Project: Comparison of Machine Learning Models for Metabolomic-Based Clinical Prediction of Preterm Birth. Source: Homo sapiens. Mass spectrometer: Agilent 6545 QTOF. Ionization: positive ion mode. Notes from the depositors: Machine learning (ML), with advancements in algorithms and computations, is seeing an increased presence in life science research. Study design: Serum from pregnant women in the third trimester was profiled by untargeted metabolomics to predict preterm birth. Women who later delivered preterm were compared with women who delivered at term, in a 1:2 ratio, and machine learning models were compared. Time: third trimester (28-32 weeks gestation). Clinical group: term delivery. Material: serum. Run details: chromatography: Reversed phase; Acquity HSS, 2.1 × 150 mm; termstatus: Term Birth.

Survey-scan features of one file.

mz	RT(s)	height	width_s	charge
324.127	73	6.0e2	3	-
391.075	73	4.9e2	2	-
235.998	73	4.6e2	10	-
207.045	73	3.9e2	5	-
186.112	73	1.8e3	3	-
247.078	73	1.6e3	6	-
299.028	73	1.4e3	3	-
199.076	73	7.3e2	6	-
252.987	73	5.7e2	4	-
267.057	73	4.5e2	2	-
116.528	73	4.1e2	5	-
178.085	73	3.3e2	2	-
306.049	73	3.1e2	2	-
98.096	73	3.0e2	2	-
148.097	73	1.3e3	3	-
158.117	73	1.3e3	3	-
172.040	73	1.1e3	5	-
318.078	73	1.1e3	3	-
388.228	73	8.2e2	2	-
269.087	73	7.6e2	3	-
130.526	73	6.5e2	6	-
211.068	73	5.6e2	5	-
315.001	73	5.3e2	4	-
312.109	73	4.9e2	3	-
268.959	73	4.8e2	4	-
184.107	73	4.8e2	3	-
85.510	73	4.7e2	6	-
168.101	73	4.7e2	3	-
176.550	73	4.6e2	7	-
274.092	73	4.3e2	5	-
260.157	73	4.3e2	2	-
140.033	73	4.2e2	3	-
162.016	73	4.0e2	8	-
264.143	73	3.9e2	2	-
248.148	73	3.8e2	3	-
208.095	73	3.7e2	5	-
157.097	73	3.6e2	1	-
328.194	73	3.6e2	3	-
309.141	73	3.4e2	3	-
389.061	73	3.3e2	3	-
